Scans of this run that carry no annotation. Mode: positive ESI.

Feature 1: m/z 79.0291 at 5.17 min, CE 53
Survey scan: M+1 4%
MAIN PEAKS [> 20 %]: [52.019]

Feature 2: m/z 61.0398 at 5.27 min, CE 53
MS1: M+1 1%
MAIN PEAKS [> 20 %]: [61.040]

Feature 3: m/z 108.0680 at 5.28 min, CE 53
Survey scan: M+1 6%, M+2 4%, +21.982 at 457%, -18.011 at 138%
MAIN PEAKS [> 20 %]: [101.406, 74.320, 61.343, 53.497]

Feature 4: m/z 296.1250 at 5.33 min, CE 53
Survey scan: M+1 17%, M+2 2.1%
MAIN PEAKS [> 20 %]: [214.505, 120.485, 102.571, 94.324, 89.272, 81.399, 80.576, 79.567, 56.514, 53.322]

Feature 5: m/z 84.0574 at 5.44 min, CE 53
MAIN PEAKS [> 20 %]: [74.096, 56.050]

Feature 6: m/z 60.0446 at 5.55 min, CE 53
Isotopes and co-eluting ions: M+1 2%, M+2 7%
MAIN PEAKS [> 20 %]: [60.045]
OTHER PEAKS [≤ 20 %]: [60.081]

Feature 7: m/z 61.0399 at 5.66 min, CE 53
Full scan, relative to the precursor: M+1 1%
MAIN PEAKS [> 20 %]: [61.040]
OTHER PEAKS [≤ 20 %]: [57.894]

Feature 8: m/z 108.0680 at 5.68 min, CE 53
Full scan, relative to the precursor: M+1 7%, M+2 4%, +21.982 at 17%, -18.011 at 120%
MAIN PEAKS [> 20 %]: [92.043, 64.850, 63.096, 61.518, 57.373, 53.524]

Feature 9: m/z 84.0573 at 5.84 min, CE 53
MAIN PEAKS [> 20 %]: [70.244, 68.227, 66.758, 63.310, 63.306, 56.050, 54.816, 53.727]

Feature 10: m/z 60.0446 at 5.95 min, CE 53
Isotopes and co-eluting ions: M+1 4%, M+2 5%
MAIN PEAKS [> 20 %]: [60.045]
OTHER PEAKS [≤ 20 %]: [60.081, 60.009]

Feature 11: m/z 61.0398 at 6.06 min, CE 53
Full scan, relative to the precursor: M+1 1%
MAIN PEAKS [> 20 %]: [61.040]

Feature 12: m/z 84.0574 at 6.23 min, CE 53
MAIN PEAKS [> 20 %]: [58.017, 56.050]

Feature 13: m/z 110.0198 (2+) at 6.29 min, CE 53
MAIN PEAKS [> 20 %]: [219.445, 181.392, 89.895, 87.484, 80.798, 77.715, 67.380, 54.209, 53.808, 50.845]

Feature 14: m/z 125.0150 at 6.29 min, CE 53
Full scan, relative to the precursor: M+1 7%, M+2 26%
MAIN PEAKS [> 20 %]: [125.016, 105.057]

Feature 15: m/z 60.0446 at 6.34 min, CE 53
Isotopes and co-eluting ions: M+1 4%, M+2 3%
MAIN PEAKS [> 20 %]: [60.045]
OTHER PEAKS [≤ 20 %]: [60.081]

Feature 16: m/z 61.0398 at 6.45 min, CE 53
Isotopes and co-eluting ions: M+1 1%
MAIN PEAKS [> 20 %]: [61.040]

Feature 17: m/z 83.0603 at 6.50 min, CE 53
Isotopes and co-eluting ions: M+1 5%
MAIN PEAKS [> 20 %]: [83.061]

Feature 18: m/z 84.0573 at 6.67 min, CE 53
MAIN PEAKS [> 20 %]: [74.097, 56.050]

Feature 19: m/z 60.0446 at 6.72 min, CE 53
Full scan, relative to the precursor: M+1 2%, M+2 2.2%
MAIN PEAKS [> 20 %]: [60.045]
OTHER PEAKS [≤ 20 %]: [60.081]

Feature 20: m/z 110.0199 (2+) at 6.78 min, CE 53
MAIN PEAKS [> 20 %]: [155.314, 137.159, 134.719, 67.760, 57.649, 50.320]

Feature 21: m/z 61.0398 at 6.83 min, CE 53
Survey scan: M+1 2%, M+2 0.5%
MAIN PEAKS [> 20 %]: [61.040]

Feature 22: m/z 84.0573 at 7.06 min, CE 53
MAIN PEAKS [> 20 %]: [74.097, 56.050]

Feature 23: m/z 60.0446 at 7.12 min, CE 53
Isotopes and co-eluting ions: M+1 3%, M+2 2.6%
MAIN PEAKS [> 20 %]: [60.045]
OTHER PEAKS [≤ 20 %]: [60.081]

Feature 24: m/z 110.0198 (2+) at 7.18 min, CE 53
MAIN PEAKS [> 20 %]: [217.653, 119.900, 95.691, 71.529, 67.527, 55.362]

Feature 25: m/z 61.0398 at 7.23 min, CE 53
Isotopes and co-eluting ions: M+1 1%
MAIN PEAKS [> 20 %]: [61.040]

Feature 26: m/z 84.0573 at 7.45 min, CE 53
MAIN PEAKS [> 20 %]: [74.097, 56.050]
OTHER PEAKS [≤ 20 %]: [51.076]

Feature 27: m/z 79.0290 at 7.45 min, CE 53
MAIN PEAKS [> 20 %]: [52.019]
OTHER PEAKS [≤ 20 %]: [73.692, 70.248, 51.442]

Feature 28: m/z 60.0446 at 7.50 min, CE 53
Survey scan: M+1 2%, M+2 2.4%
MAIN PEAKS [> 20 %]: [60.045]
OTHER PEAKS [≤ 20 %]: [60.081]

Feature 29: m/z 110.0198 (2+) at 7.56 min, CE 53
MAIN PEAKS [> 20 %]: [183.015, 171.299, 169.205, 165.652, 128.667, 124.140, 91.950, 67.831, 61.150, 60.284, 51.217]

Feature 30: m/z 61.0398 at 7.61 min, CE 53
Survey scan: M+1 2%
MAIN PEAKS [> 20 %]: [61.040]

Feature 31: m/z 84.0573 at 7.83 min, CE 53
MAIN PEAKS [> 20 %]: [56.050]
OTHER PEAKS [≤ 20 %]: [57.061]

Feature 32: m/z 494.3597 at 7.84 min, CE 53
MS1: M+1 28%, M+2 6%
MAIN PEAKS [> 20 %]: [494.366, 488.106, 322.351, 98.984, 84.081]
OTHER PEAKS [≤ 20 %]: [377.425, 356.238, 330.704, 176.100, 55.055]

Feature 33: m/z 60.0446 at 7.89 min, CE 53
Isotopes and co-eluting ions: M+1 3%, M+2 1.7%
MAIN PEAKS [> 20 %]: [60.045]
OTHER PEAKS [≤ 20 %]: [60.081, 60.056]

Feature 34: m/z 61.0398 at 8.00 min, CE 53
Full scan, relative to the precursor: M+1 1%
MAIN PEAKS [> 20 %]: [61.040]
OTHER PEAKS [≤ 20 %]: [52.952]

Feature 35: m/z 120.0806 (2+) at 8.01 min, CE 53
MAIN PEAKS [> 20 %]: [120.081, 103.055, 95.050]
OTHER PEAKS [≤ 20 %]: [105.045, 93.070, 91.952, 91.055, 76.807, 62.891, 61.147, 57.775, 56.963, 52.019, 51.161]

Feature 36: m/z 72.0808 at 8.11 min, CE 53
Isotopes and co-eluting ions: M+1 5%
MAIN PEAKS [> 20 %]: [72.081]
OTHER PEAKS [≤ 20 %]: [55.055]

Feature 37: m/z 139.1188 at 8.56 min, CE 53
MAIN PEAKS [> 20 %]: [92.111]
OTHER PEAKS [≤ 20 %]: [139.120, 74.087]

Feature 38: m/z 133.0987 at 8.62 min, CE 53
MAIN PEAKS [> 20 %]: [87.100, 86.097]
OTHER PEAKS [≤ 20 %]: [92.111]

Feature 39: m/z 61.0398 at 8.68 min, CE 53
MAIN PEAKS [> 20 %]: [61.040]
OTHER PEAKS [≤ 20 %]: [61.085]

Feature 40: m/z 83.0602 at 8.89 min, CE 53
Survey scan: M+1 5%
MAIN PEAKS [> 20 %]: [56.050]

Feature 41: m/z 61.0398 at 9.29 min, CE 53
MAIN PEAKS [> 20 %]: [61.040, 61.011]

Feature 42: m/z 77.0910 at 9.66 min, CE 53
MAIN PEAKS [> 20 %]: [77.092, 61.065, 59.068]
OTHER PEAKS [≤ 20 %]: [60.057, 57.052]

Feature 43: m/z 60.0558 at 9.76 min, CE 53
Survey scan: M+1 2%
MAIN PEAKS [> 20 %]: [60.056]
OTHER PEAKS [≤ 20 %]: [60.081]

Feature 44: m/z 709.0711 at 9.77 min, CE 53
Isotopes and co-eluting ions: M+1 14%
MAIN PEAKS [> 20 %]: [540.715, 511.076, 313.813, 282.907]

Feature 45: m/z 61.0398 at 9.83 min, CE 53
MAIN PEAKS [> 20 %]: [61.040]
OTHER PEAKS [≤ 20 %]: [57.816, 51.448]

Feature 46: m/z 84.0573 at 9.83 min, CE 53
MAIN PEAKS [> 20 %]: [60.039, 56.050, 55.055, 53.003]

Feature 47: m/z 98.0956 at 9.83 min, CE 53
MAIN PEAKS [> 20 %]: [98.097, 70.065]
OTHER PEAKS [≤ 20 %]: [78.091]

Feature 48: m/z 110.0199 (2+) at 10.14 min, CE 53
MAIN PEAKS [> 20 %]: [217.069, 198.250, 157.116, 128.450, 113.964, 87.004, 61.053, 59.305]

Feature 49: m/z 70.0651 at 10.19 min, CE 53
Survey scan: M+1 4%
MAIN PEAKS [> 20 %]: [70.065]
OTHER PEAKS [≤ 20 %]: [68.050]

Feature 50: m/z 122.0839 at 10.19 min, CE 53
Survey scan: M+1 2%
MAIN PEAKS [> 20 %]: [75.076]
OTHER PEAKS [≤ 20 %]: [122.085]

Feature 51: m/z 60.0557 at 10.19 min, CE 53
MAIN PEAKS [> 20 %]: [60.056]
OTHER PEAKS [≤ 20 %]: [60.081]

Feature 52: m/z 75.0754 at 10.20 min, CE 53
MAIN PEAKS [> 20 %]: [75.076]
OTHER PEAKS [≤ 20 %]: [73.060]

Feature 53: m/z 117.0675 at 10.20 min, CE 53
MAIN PEAKS [> 20 %]: [71.069, 70.065, 58.066]
OTHER PEAKS [≤ 20 %]: [59.073]

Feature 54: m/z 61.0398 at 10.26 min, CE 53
MAIN PEAKS [> 20 %]: [61.040]
OTHER PEAKS [≤ 20 %]: [57.927, 53.469, 51.129]

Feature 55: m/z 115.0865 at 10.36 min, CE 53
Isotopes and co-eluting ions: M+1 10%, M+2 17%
MAIN PEAKS [> 20 %]: [70.065]
OTHER PEAKS [≤ 20 %]: [115.087]

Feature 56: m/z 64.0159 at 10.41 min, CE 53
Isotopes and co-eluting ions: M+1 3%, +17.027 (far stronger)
MAIN PEAKS [> 20 %]: [64.019, 56.412]

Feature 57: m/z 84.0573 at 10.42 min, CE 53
MAIN PEAKS [> 20 %]: [81.901, 56.050, 54.037, 54.034]

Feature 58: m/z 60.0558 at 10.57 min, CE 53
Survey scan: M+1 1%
MAIN PEAKS [> 20 %]: [60.056]
OTHER PEAKS [≤ 20 %]: [60.081]

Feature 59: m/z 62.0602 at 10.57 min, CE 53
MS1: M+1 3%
MAIN PEAKS [> 20 %]: [62.060]
OTHER PEAKS [≤ 20 %]: [56.910]

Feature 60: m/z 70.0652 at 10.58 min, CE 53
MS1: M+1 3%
MAIN PEAKS [> 20 %]: [70.065]
OTHER PEAKS [≤ 20 %]: [68.050]

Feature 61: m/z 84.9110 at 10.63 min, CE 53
MAIN PEAKS [> 20 %]: [84.912]

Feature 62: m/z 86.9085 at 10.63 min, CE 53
MAIN PEAKS [> 20 %]: [86.909]

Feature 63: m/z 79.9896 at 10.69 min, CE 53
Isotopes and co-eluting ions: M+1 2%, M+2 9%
MAIN PEAKS [> 20 %]: [65.511, 63.311, 60.949, 57.034, 56.577, 54.054]

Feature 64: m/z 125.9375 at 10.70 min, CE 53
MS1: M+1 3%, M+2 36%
MAIN PEAKS [> 20 %]: [84.912]
OTHER PEAKS [≤ 20 %]: [111.531, 105.649, 100.144, 85.029, 70.218, 62.336, 60.921]

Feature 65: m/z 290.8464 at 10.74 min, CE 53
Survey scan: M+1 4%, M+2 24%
MAIN PEAKS [> 20 %]: [122.925]
OTHER PEAKS [≤ 20 %]: [206.886, 98.099, 91.950]

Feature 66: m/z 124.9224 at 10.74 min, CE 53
MAIN PEAKS [> 20 %]: [91.948, 89.039, 53.950]

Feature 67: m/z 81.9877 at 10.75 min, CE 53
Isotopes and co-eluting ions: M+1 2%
MAIN PEAKS [> 20 %]: [71.343, 60.090]

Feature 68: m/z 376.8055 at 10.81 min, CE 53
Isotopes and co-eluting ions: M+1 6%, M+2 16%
MAIN PEAKS [> 20 %]: [220.979, 217.282, 166.458, 157.236, 91.949, 87.248, 64.460, 62.341, 60.666, 59.157, 55.052]

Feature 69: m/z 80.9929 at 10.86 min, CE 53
MAIN PEAKS [> 20 %]: [54.034]
OTHER PEAKS [≤ 20 %]: [71.301, 64.635, 53.998]

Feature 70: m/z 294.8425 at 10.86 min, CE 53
MAIN PEAKS [> 20 %]: [216.272, 124.923, 91.950, 55.055]

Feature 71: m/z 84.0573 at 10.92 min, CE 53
MAIN PEAKS [> 20 %]: [80.904, 56.050]

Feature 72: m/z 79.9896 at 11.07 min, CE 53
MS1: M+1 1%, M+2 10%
MAIN PEAKS [> 20 %]: [62.620, 61.649, 53.022, 50.543]

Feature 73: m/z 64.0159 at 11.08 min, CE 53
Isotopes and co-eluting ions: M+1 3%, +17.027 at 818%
MAIN PEAKS [> 20 %]: [54.747]

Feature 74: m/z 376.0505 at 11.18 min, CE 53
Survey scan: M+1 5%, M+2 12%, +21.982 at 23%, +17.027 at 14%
MAIN PEAKS [> 20 %]: [306.837, 282.048, 126.022, 121.844]

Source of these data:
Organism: Rattus norvegicus
Instrument: Thermo Q Exactive Orbitrap
Preparation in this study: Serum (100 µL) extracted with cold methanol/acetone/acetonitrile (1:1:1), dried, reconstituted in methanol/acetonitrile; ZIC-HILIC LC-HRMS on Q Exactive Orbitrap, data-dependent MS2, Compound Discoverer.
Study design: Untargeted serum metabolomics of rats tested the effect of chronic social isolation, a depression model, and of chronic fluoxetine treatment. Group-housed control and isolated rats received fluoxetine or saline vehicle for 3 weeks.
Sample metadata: treatment: fluoxetine; health: chronic social isolation (depression model); time: 3 weeks treatment; dose: 15 mg/kg/day; material: serum
Project: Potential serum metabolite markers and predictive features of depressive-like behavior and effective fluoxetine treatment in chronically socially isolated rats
